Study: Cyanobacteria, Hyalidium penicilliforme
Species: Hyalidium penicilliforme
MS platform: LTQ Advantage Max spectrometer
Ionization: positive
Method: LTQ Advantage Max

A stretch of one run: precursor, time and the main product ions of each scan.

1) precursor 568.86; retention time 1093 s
192.029  123 | 266.879  175 | 268.144  184 | 289.345  118 | 320.076  111 | 332.106  103 | 341.019  148 | 347.410  113 | 403.110  110 | 424.362  213 | 454.171  177 | 475.162  150 | 508.087  156 | 510.907  152 | 532.247  95 | 533.249  112 | 536.224  656 | 537.450  245 | 538.719  181 | 550.425  597 | 551.401  999 | 552.348  99

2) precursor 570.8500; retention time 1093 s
183.190  227 | 241.214  140 | 253.287  139 | 282.323  144 | 314.702  106 | 320.400  153 | 358.392  109 | 382.442  669 | 419.321  198 | 434.840  113 | 459.165  113 | 485.847  130 | 489.176  299 | 490.774  194 | 512.155  112 | 535.407  229 | 538.529  300 | 539.453  128 | 552.336  999 | 553.313  490 | 554.292  210 | 560.893  144

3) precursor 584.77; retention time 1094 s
301.779  104 | 333.263  121 | 381.245  148 | 397.266  82 | 417.468  120 | 438.470  150 | 451.344  103 | 465.158  175 | 511.430  164 | 524.362  130 | 525.908  264 | 531.852  149 | 543.604  129 | 548.313  212 | 549.540  87 | 552.404  198 | 553.497  204 | 556.630  100 | 566.086  999 | 567.112  336 | 567.897  173 | 575.367  125

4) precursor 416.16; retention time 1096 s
137.945  162 | 145.040  155 | 151.105  130 | 153.063  139 | 175.154  77 | 185.148  248 | 191.064  67 | 195.990  91 | 201.116  84 | 213.189  999 | 247.177  577 | 248.216  139 | 249.268  164 | 317.327  245 | 335.195  101 | 338.127  196 | 370.424  79 | 374.434  67 | 382.234  75 | 384.360  961 | 388.044  90 | 398.310  242

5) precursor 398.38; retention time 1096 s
129.087  67 | 131.023  85 | 138.981  58 | 141.039  116 | 142.049  117 | 143.027  70 | 145.145  64 | 155.034  67 | 167.080  55 | 169.105  81 | 172.123  68 | 179.971  51 | 181.082  67 | 211.143  103 | 278.319  111 | 285.117  249 | 317.250  53 | 328.313  109 | 360.338  114 | 366.193  999 | 367.265  124 | 380.293  64

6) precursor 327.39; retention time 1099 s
157.041  79 | 158.988  98 | 171.101  125 | 173.041  72 | 174.978  85 | 197.165  178 | 201.062  100 | 211.145  160 | 213.095  129 | 225.147  99 | 233.063  114 | 239.169  124 | 251.095  308 | 253.099  255 | 267.206  981 | 268.186  75 | 271.226  99 | 279.123  80 | 283.113  136 | 295.160  106 | 304.374  71 | 309.207  999

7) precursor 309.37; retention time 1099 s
142.007  103 | 148.167  104 | 177.193  142 | 183.172  114 | 195.198  567 | 211.044  265 | 217.028  92 | 218.012  107 | 231.151  90 | 239.113  114 | 248.989  421 | 251.078  184 | 266.283  92 | 270.003  111 | 273.331  151 | 274.302  89 | 277.241  999 | 281.132  86 | 291.269  168 | 294.023  561 | 294.950  166 | 307.212  229

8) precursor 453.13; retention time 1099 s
164.071  43 | 209.091  22 | 221.180  999 | 319.199  356 | 333.277  27 | 337.141  33 | 354.791  33 | 367.252  41 | 380.310  23 | 381.462  64 | 382.297  21 | 409.267  21 | 416.059  48 | 420.484  41 | 421.126  100 | 429.771  32 | 435.146  224 | 437.991  23

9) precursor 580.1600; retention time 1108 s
168.070  25 | 236.225  146 | 264.201  22 | 291.074  205 | 319.216  24 | 357.269  31 | 385.072  428 | 412.396  105 | 413.026  999 | 486.217  21 | 520.281  37 | 547.127  32 | 548.129  72 | 548.774  20 | 549.459  27 | 550.678  22 | 561.526  62 | 562.282  70

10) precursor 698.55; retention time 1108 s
234.158  95 | 262.122  241 | 423.053  999 | 424.213  176 | 440.927  184 | 487.810  30 | 506.147  132 | 507.543  33 | 567.597  47 | 569.644  51 | 616.370  34 | 618.107  135 | 622.252  51 | 626.666  119 | 649.151  354 | 650.280  135 | 665.470  59 | 666.213  45 | 667.065  37 | 669.350  67 | 679.296  63 | 680.450  95

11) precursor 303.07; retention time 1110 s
98.996  206 | 135.126  116 | 144.923  49 | 149.050  81 | 165.129  45 | 167.849  45 | 175.168  72 | 199.151  95 | 209.182  65 | 211.005  122 | 213.217  53 | 215.076  125 | 217.136  55 | 219.000  71 | 225.125  62 | 229.173  73 | 243.286  176 | 257.289  89 | 260.269  45 | 267.187  295 | 275.012  102 | 285.262  999

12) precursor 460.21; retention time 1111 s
138.993  31 | 145.019  35 | 157.105  25 | 171.187  45 | 181.949  435 | 195.012  28 | 213.001  190 | 247.202  490 | 264.310  43 | 279.238  50 | 296.223  26 | 335.274  29 | 375.969  42 | 378.091  49 | 400.171  38 | 424.392  28 | 428.066  999 | 430.500  38 | 432.267  43 | 442.266  150 | 445.337  49 | 446.269  45

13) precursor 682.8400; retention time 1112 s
234.195  81 | 261.978  510 | 262.917  46 | 279.988  59 | 293.155  56 | 341.217  46 | 423.094  999 | 424.134  248 | 441.160  279 | 442.140  47 | 506.125  230 | 507.150  88 | 553.584  187 | 566.202  133 | 567.176  63 | 587.897  62 | 601.829  283 | 610.952  137 | 624.269  61 | 649.098  671 | 650.250  162 | 651.255  50

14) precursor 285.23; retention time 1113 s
88.036  79 | 161.180  57 | 171.176  66 | 173.201  62 | 175.076  54 | 179.228  104 | 185.084  43 | 201.099  49 | 203.251  66 | 211.137  74 | 213.164  50 | 222.997  54 | 225.280  223 | 229.246  214 | 235.151  74 | 239.283  104 | 240.279  736 | 243.102  125 | 248.922  43 | 267.184  999 | 270.092  191 | 270.969  257

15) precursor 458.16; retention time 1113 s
137.031  69 | 145.098  49 | 157.108  51 | 158.056  37 | 171.205  115 | 180.077  579 | 205.144  93 | 213.149  219 | 238.102  54 | 247.219  455 | 264.291  67 | 278.904  49 | 330.247  48 | 380.336  39 | 398.393  318 | 399.478  58 | 410.429  45 | 426.172  999 | 440.129  79 | 441.022  105 | 444.420  140 | 447.700  39

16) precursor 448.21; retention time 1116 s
136.079  140 | 161.057  28 | 169.100  47 | 183.098  77 | 193.987  29 | 211.052  200 | 245.085  288 | 247.216  92 | 261.155  31 | 262.164  47 | 279.155  55 | 281.196  440 | 312.974  113 | 330.252  44 | 380.239  200 | 410.333  60 | 411.476  32 | 412.346  32 | 414.142  30 | 415.996  999 | 429.409  45 | 430.218  44

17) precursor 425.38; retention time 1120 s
163.093  36 | 167.032  45 | 181.138  99 | 185.000  51 | 212.774  25 | 217.215  109 | 227.054  281 | 235.008  290 | 259.315  21 | 269.136  480 | 287.123  70 | 296.929  927 | 305.122  25 | 311.078  27 | 324.936  23 | 365.144  74 | 389.226  43 | 407.104  999

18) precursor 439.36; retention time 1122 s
179.030  32 | 181.001  24 | 209.169  25 | 217.065  21 | 221.155  999 | 235.078  136 | 241.082  133 | 283.123  146 | 305.083  49 | 311.023  238 | 319.083  353 | 327.148  23 | 401.102  41 | 402.803  37 | 403.435  52 | 407.123  41 | 408.330  81 | 421.090  705

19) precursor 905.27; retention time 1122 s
678.338  129 | 732.017  80 | 733.237  310 | 754.510  290 | 755.293  683 | 773.233  160 | 785.717  112 | 829.556  57 | 833.330  58 | 836.304  303 | 837.333  297 | 854.208  626 | 855.325  999 | 867.503  69 | 868.344  68 | 869.011  73 | 869.636  228 | 872.340  72 | 873.452  150 | 886.010  161 | 886.992  216 | 887.683  88

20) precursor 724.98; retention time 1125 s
289.049  198 | 314.690  52 | 315.317  293 | 383.203  98 | 411.092  999 | 419.674  56 | 487.938  42 | 508.351  46 | 529.520  50 | 530.509  49 | 531.665  48 | 557.938  711 | 560.015  441 | 562.051  43 | 578.248  65 | 612.427  332 | 666.247  56 | 680.633  53 | 692.272  190 | 706.438  231 | 707.279  207 | 708.291  67

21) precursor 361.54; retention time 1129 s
119.071  54 | 121.060  52 | 129.078  66 | 132.100  77 | 139.082  81 | 140.050  100 | 145.090  92 | 157.030  80 | 165.088  65 | 171.077  135 | 172.083  64 | 179.151  61 | 214.237  108 | 247.140  95 | 248.141  160 | 249.105  62 | 276.138  64 | 277.266  186 | 328.080  52 | 329.222  999 | 330.345  295 | 344.212  57

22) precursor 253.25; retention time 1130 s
99.062  34 | 110.989  68 | 116.012  39 | 122.832  48 | 125.130  36 | 126.916  30 | 130.827  28 | 143.071  63 | 153.051  57 | 163.956  40 | 165.087  44 | 171.030  74 | 173.138  24 | 189.150  32 | 195.083  36 | 210.107  158 | 211.168  247 | 211.981  23 | 225.285  330 | 226.002  125 | 235.178  999 | 237.929  88

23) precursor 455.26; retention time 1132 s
130.037  41 | 147.028  91 | 291.282  214 | 308.282  39 | 326.219  152 | 392.204  21 | 395.239  38 | 409.128  47 | 410.205  185 | 419.443  211 | 420.188  657 | 437.147  999 | 438.262  358

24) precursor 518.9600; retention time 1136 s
235.239  81 | 269.289  78 | 289.129  117 | 308.312  141 | 366.334  124 | 401.236  79 | 456.377  146 | 458.017  306 | 459.114  999 | 460.270  182 | 461.178  83 | 469.309  98 | 472.867  172 | 486.464  180 | 487.286  693 | 488.317  161 | 489.447  90 | 497.657  105 | 500.314  244 | 501.428  148 | 502.484  159 | 509.120  121

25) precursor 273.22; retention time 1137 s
134.964  450 | 157.862  134 | 158.999  763 | 173.123  593 | 179.005  122 | 185.210  153 | 186.159  135 | 191.053  559 | 199.001  580 | 203.026  289 | 213.173  189 | 215.165  251 | 217.087  537 | 227.139  372 | 228.987  450 | 237.228  179 | 239.070  143 | 245.126  135 | 246.133  168 | 255.181  999 | 257.109  318 | 258.138  157

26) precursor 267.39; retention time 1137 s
95.019  126 | 108.963  355 | 119.003  59 | 121.054  61 | 123.085  175 | 131.011  95 | 143.122  72 | 145.069  287 | 155.014  125 | 157.085  270 | 158.963  322 | 169.142  340 | 171.018  338 | 173.063  222 | 183.067  468 | 185.182  239 | 197.082  847 | 199.131  85 | 211.100  999 | 224.121  130 | 225.112  500 | 239.194  145

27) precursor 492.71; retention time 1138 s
268.181  38 | 281.148  999 | 393.247  37 | 460.262  135 | 461.285  580 | 463.907  21 | 474.321  31 | 475.468  40 | 476.523  25 | 482.955  26

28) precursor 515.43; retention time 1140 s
185.076  465 | 203.040  999 | 204.070  94 | 259.168  662 | 260.169  79 | 309.306  81 | 353.240  214 | 398.173  45 | 399.237  55 | 456.510  45 | 461.466  66 | 482.372  114 | 483.191  179 | 483.997  47 | 487.396  51 | 488.211  47 | 495.702  54 | 496.361  162 | 497.410  155 | 498.736  78 | 500.654  62 | 506.148  62

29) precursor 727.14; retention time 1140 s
223.167  34 | 289.291  99 | 315.174  25 | 317.181  338 | 383.275  153 | 411.001  999 | 479.566  24 | 531.508  91 | 532.360  37 | 559.441  196 | 560.143  922 | 561.120  98 | 577.223  24 | 606.402  26 | 652.980  36 | 666.640  26 | 690.059  48 | 694.641  39 | 695.478  38 | 708.319  113 | 708.923  240 | 709.595  95

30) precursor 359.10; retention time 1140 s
106.028  70 | 118.921  40 | 147.054  22 | 161.061  21 | 175.173  182 | 177.099  55 | 182.969  32 | 189.153  20 | 227.178  31 | 258.124  25 | 299.231  154 | 303.261  21 | 315.153  25 | 327.106  57 | 340.418  999 | 341.359  232

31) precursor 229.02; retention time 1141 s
102.108  62 | 104.999  91 | 108.017  331 | 123.107  55 | 126.987  58 | 130.151  258 | 145.112  274 | 150.918  873 | 153.097  58 | 159.069  184 | 161.117  65 | 169.211  71 | 171.007  199 | 173.156  999 | 176.074  87 | 184.869  167 | 187.163  150 | 193.101  75 | 209.036  59 | 211.129  748 | 212.101  60 | 212.967  159

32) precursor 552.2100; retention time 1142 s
174.997  30 | 197.238  35 | 229.123  45 | 239.108  102 | 253.073  45 | 257.255  43 | 271.199  101 | 281.122  128 | 299.092  999 | 317.146  73 | 323.022  26 | 341.248  71 | 358.964  670 | 492.186  112 | 495.301  20 | 507.174  51 | 519.180  47 | 520.607  30 | 523.098  21 | 523.846  28 | 533.305  88 | 534.289  48

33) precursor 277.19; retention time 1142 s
92.979  152 | 107.086  143 | 109.055  189 | 121.088  423 | 135.117  546 | 149.150  713 | 159.074  154 | 161.148  279 | 163.077  794 | 175.068  419 | 177.154  300 | 179.203  147 | 181.140  153 | 193.058  233 | 195.113  306 | 207.197  406 | 217.238  240 | 221.084  666 | 231.116  366 | 235.275  296 | 241.269  786 | 259.121  999

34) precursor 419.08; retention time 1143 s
203.034  210 | 293.263  240 | 303.310  267 | 304.163  235 | 312.331  321 | 326.032  369 | 336.239  274 | 337.259  294 | 346.288  493 | 348.308  790 | 359.318  255 | 360.412  232 | 375.387  219 | 386.266  571 | 387.335  999 | 389.200  408 | 400.319  419 | 401.334  783 | 402.399  301 | 403.793  319 | 404.681  564 | 409.809  233

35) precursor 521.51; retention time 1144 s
236.109  223 | 237.156  47 | 309.142  321 | 489.237  999 | 502.409  101 | 503.413  93 | 504.493  26

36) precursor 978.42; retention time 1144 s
603.085  303 | 659.393  429 | 660.021  257 | 671.406  264 | 672.348  205 | 683.352  260 | 700.206  348 | 711.556  238 | 778.733  298 | 784.623  439 | 806.628  268 | 817.722  355 | 835.541  230 | 841.141  808 | 890.781  401 | 891.600  356 | 906.043  216 | 913.324  286 | 941.974  659 | 942.922  318 | 959.713  999 | 960.567  756

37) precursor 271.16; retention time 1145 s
81.014  119 | 119.026  161 | 121.066  201 | 123.077  202 | 132.999  148 | 135.148  199 | 145.054  123 | 147.088  482 | 149.004  336 | 159.082  428 | 161.157  577 | 162.994  409 | 173.194  353 | 175.045  487 | 187.129  541 | 189.198  342 | 201.099  947 | 213.150  338 | 215.167  999 | 229.292  684 | 243.166  212 | 253.269  215

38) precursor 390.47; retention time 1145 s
131.081  68 | 145.116  34 | 152.011  50 | 169.035  74 | 187.202  40 | 211.173  134 | 218.146  46 | 230.089  39 | 244.125  70 | 245.135  88 | 246.216  39 | 258.071  77 | 274.172  815 | 275.300  52 | 284.199  40 | 292.251  84 | 306.305  43 | 310.137  51 | 326.259  616 | 327.353  74 | 358.258  999 | 359.236  171

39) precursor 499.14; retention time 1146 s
186.133  119 | 306.698  102 | 348.319  74 | 359.218  84 | 380.876  76 | 382.449  111 | 394.427  100 | 428.295  149 | 439.339  245 | 440.518  95 | 443.400  135 | 453.277  78 | 455.441  75 | 466.333  330 | 467.371  188 | 470.728  134 | 472.184  73 | 480.363  999 | 481.316  381 | 482.573  99 | 484.424  115 | 490.149  113

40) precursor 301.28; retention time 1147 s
135.123  128 | 147.141  113 | 159.064  119 | 161.130  104 | 173.128  130 | 185.094  123 | 187.215  117 | 188.993  94 | 191.116  111 | 199.139  194 | 205.181  129 | 213.147  136 | 217.125  156 | 227.182  91 | 231.166  383 | 245.130  276 | 255.147  999 | 257.226  123 | 259.245  160 | 265.232  102 | 273.143  138 | 283.294  632

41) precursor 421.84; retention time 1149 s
149.983  21 | 181.047  44 | 184.918  43 | 206.130  25 | 235.056  54 | 283.066  999 | 284.155  134 | 295.167  23 | 310.943  768 | 312.073  66 | 321.101  36 | 329.267  59 | 330.094  43 | 361.403  217 | 362.398  35 | 377.288  25 | 385.364  21 | 389.101  249 | 390.149  59 | 403.131  148 | 404.137  24 | 413.099  36

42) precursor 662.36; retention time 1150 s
389.348  83 | 437.162  66 | 523.328  76 | 542.302  70 | 548.683  71 | 559.467  56 | 595.099  66 | 600.520  83 | 603.517  89 | 604.379  57 | 605.346  72 | 607.604  76 | 613.639  58 | 615.260  76 | 626.391  114 | 630.312  274 | 631.544  129 | 635.296  999 | 643.331  93 | 644.182  181 | 645.199  68 | 646.351  80

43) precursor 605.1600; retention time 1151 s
274.338  105 | 410.188  189 | 453.687  151 | 460.527  159 | 461.493  103 | 497.790  106 | 501.379  151 | 525.105  296 | 525.847  119 | 529.482  364 | 544.371  341 | 545.556  321 | 561.721  141 | 569.593  323 | 572.317  279 | 573.231  708 | 574.131  236 | 583.956  101 | 586.295  423 | 587.344  999 | 589.096  111 | 596.423  122

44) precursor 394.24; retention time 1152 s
153.067  25 | 274.181  999 | 276.263  129 | 281.264  49 | 312.259  40 | 356.089  92 | 358.306  78 | 362.101  116 | 376.398  141

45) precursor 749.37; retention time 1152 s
435.269  50 | 453.377  31 | 495.506  22 | 554.305  84 | 556.317  112 | 557.365  57 | 582.226  102 | 583.216  38 | 584.206  125 | 598.203  55 | 600.276  999 | 601.347  375 | 602.293  617 | 603.352  186 | 669.138  38 | 731.509  22

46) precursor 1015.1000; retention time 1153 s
419.468  106 | 659.525  999 | 672.443  197 | 705.662  162 | 708.876  127 | 718.349  111 | 724.641  109 | 736.590  191 | 737.440  185 | 746.626  105 | 754.084  110 | 759.418  224 | 788.705  201 | 827.678  126 | 839.461  121 | 853.584  198 | 864.386  127 | 899.474  246 | 900.387  107 | 979.409  275 | 996.814  264 | 997.515  260

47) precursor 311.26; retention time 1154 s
109.129  110 | 110.149  53 | 112.977  57 | 121.042  37 | 127.977  46 | 149.098  53 | 198.858  43 | 219.122  78 | 220.229  105 | 229.281  193 | 237.236  96 | 243.150  37 | 257.107  58 | 268.238  999 | 269.176  223 | 276.259  114 | 279.291  217 | 283.282  85 | 292.190  56 | 293.212  303 | 294.168  85 | 296.286  37

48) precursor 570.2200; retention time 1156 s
217.106  55 | 249.172  65 | 259.214  46 | 267.077  380 | 273.157  68 | 275.021  46 | 290.878  142 | 293.309  188 | 310.913  999 | 381.210  137 | 399.350  204 | 407.438  41 | 416.986  526 | 425.163  339 | 443.212  241 | 460.459  210 | 461.075  571 | 537.299  66 | 538.288  54 | 551.351  89 | 552.206  376 | 553.349  46

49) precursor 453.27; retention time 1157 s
179.073  28 | 209.071  42 | 221.201  999 | 226.990  48 | 319.112  430 | 435.040  155

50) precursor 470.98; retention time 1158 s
151.044  79 | 154.881  98 | 183.031  87 | 318.326  81 | 333.075  98 | 334.336  283 | 351.343  227 | 355.201  205 | 386.220  88 | 401.432  526 | 411.268  999 | 412.352  636 | 415.362  216 | 428.445  80 | 429.143  113 | 442.411  82 | 452.251  377 | 453.364  191 | 454.050  418 | 455.175  194 | 456.142  104 | 457.321  106

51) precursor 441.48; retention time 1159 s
235.060  97 | 236.085  86 | 237.010  70 | 240.946  50 | 241.914  73 | 243.041  51 | 283.282  28 | 284.123  62 | 285.154  110 | 289.238  33 | 311.082  105 | 312.121  204 | 312.997  334 | 321.164  97 | 353.205  58 | 381.168  578 | 382.285  44 | 405.334  33 | 409.068  46 | 421.040  40 | 423.111  999 | 426.197  29

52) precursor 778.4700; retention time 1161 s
292.339  183 | 469.487  206 | 496.457  221 | 497.335  195 | 498.534  717 | 499.479  198 | 500.345  401 | 569.347  199 | 570.464  355 | 616.557  896 | 665.294  185 | 684.221  219 | 685.361  321 | 720.587  213 | 740.540  373 | 742.980  214 | 745.843  410 | 746.533  404 | 748.254  215 | 760.115  999 | 761.636  211 | 773.493  678

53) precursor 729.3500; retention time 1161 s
236.253  36 | 291.135  73 | 317.070  301 | 385.198  79 | 396.104  21 | 412.977  833 | 470.576  27 | 472.345  21 | 474.479  31 | 498.451  21 | 533.494  61 | 561.311  156 | 562.133  999 | 610.709  27 | 665.590  25 | 668.679  24 | 671.405  28 | 682.897  23 | 696.017  42 | 697.200  43 | 710.645  149 | 711.256  212

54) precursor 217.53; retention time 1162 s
80.962  101 | 95.074  169 | 104.948  191 | 107.106  122 | 109.099  186 | 116.058  68 | 118.997  281 | 121.025  300 | 122.987  147 | 133.075  493 | 135.145  164 | 146.987  841 | 161.013  999 | 162.130  110 | 172.163  143 | 173.084  80 | 175.160  645 | 188.115  50 | 189.140  146 | 199.199  85 | 200.067  65 | 203.057  124

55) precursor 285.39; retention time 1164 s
147.005  47 | 149.059  46 | 159.059  53 | 161.200  56 | 171.063  67 | 173.139  71 | 175.107  114 | 185.006  63 | 187.130  93 | 189.015  40 | 197.105  61 | 201.103  40 | 211.183  80 | 213.145  96 | 225.163  99 | 229.175  80 | 239.057  61 | 240.230  80 | 243.159  60 | 257.153  158 | 267.174  999 | 270.941  46

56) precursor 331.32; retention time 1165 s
195.159  37 | 230.944  34 | 233.236  44 | 243.102  55 | 253.284  127 | 255.185  31 | 257.168  39 | 263.195  171 | 271.057  113 | 273.216  40 | 275.013  41 | 281.271  347 | 285.232  21 | 288.285  26 | 295.093  99 | 299.208  999 | 302.924  49 | 313.229  416

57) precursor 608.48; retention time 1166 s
443.223  20 | 476.290  31 | 528.200  77 | 531.318  233 | 533.296  34 | 536.444  40 | 546.201  21 | 549.305  236 | 565.382  22 | 572.219  489 | 590.238  999 | 591.313  103

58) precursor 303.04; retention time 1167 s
121.079  66 | 133.095  56 | 147.038  83 | 160.984  92 | 170.817  71 | 175.170  102 | 183.136  59 | 187.152  76 | 197.134  67 | 201.083  130 | 203.069  79 | 205.174  95 | 207.089  96 | 215.053  101 | 219.053  83 | 229.257  75 | 233.037  103 | 247.034  74 | 257.135  208 | 261.192  57 | 267.208  255 | 285.298  999

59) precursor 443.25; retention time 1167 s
308.077  28 | 323.239  244 | 341.384  24 | 355.105  136 | 383.085  999 | 425.082  28 | 428.307  24

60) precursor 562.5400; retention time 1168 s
342.179  167 | 358.128  213 | 374.232  142 | 378.263  127 | 392.237  312 | 413.262  249 | 421.712  147 | 435.212  150 | 440.843  116 | 474.779  161 | 502.250  147 | 503.468  432 | 516.434  146 | 518.499  234 | 526.114  130 | 530.317  723 | 531.174  551 | 532.149  206 | 534.307  187 | 543.733  277 | 544.441  999 | 545.509  503

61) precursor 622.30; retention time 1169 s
211.079  24 | 365.140  42 | 383.373  34 | 527.531  21 | 528.322  106 | 545.302  34 | 546.347  72 | 559.250  21 | 563.602  21 | 572.165  422 | 573.297  60 | 590.199  999 | 591.154  35 | 604.198  463 | 605.179  251

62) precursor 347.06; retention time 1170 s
120.915  186 | 135.168  160 | 145.180  170 | 175.159  154 | 183.092  164 | 195.183  151 | 207.009  155 | 211.230  345 | 221.146  150 | 223.065  255 | 237.107  218 | 239.187  160 | 251.177  410 | 265.238  276 | 287.348  203 | 291.279  234 | 305.375  377 | 311.220  229 | 314.971  242 | 319.395  597 | 329.249  999 | 330.776  189

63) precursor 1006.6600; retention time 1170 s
603.445  788 | 659.504  530 | 662.894  403 | 672.202  360 | 675.287  358 | 728.301  853 | 764.803  362 | 769.508  330 | 780.789  378 | 827.496  699 | 845.661  312 | 891.433  317 | 924.495  367 | 932.366  369 | 946.668  308 | 962.639  415 | 970.195  514 | 971.170  428 | 973.937  708 | 975.083  314 | 988.964  999 | 989.792  750
